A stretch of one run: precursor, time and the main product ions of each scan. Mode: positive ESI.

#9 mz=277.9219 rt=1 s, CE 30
107.9671 999

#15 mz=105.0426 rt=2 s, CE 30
50.0810 665
60.0815 581
61.0847 999

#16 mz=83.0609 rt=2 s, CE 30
56.0501 44
83.0609 999

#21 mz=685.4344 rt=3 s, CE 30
685.4351 999

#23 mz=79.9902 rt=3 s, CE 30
53.0393 999
70.9622 230

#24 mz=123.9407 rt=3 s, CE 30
83.0609 999
107.0607 249

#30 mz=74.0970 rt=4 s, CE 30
56.0501 54
57.0342 22
57.0454 67
58.0658 53
59.0736 51
74.0970 999

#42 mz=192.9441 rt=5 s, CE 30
107.9671 999

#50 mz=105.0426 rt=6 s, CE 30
60.0814 999
63.0394 658
85.8892 814

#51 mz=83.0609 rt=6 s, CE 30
55.0549 6
56.0501 52
83.0609 999

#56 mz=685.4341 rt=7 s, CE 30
670.4122 7
685.4350 999

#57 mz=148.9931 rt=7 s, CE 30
52.9210 129
107.9671 999
108.0447 237
121.0286 407

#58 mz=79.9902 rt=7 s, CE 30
53.0393 999
66.9887 291

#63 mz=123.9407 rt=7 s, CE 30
83.0609 999
107.0606 231

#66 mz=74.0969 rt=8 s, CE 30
56.0501 56
57.0341 23
57.0454 70
58.0658 46
59.0736 47
74.0970 999

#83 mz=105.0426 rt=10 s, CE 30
61.0848 999
66.6185 470
73.6730 501
73.6774 468
74.2068 575
95.7012 569
101.2360 501
102.6374 548

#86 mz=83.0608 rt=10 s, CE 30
55.0549 5
56.0502 50
83.0609 999

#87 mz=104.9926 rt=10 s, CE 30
55.9466 458
61.0848 999
84.9546 461

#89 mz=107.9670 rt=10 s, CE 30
80.0500 781
81.0452 999
93.0576 919
107.9671 976

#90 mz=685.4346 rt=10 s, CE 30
685.4348 999

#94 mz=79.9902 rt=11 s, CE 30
53.0393 999
53.9586 324

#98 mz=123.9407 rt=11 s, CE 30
83.0609 999
107.0606 229

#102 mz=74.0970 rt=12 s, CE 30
56.0501 58
57.0342 21
57.0454 67
58.0658 50
59.0736 50
74.0970 999

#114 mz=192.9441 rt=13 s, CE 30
107.9671 999

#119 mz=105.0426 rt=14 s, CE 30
60.0814 999
61.0847 697

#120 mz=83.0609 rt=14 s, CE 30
56.0502 49
83.0610 999

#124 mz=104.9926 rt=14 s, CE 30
60.0815 982
61.0847 949
85.8839 818
101.9325 999

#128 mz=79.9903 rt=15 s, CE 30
53.0392 999
70.0901 346

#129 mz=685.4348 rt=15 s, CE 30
670.4095 5
685.4350 999

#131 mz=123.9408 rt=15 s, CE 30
83.0609 999
107.0607 229

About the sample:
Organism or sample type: Mus musculus
Mass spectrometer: Thermo Q Exactive HF-X Orbitrap
Sample: method: HILIC positive mode; genotype: hepatic Pptc7 knockout; treatment: fasting 18 h; material: Liver; extract: acetonitrile/methanol/water 4/4/2; chromatography: HILIC; Merck ZIC-HILIC (2.1x100 mm, 3.5 μm)
Dataset: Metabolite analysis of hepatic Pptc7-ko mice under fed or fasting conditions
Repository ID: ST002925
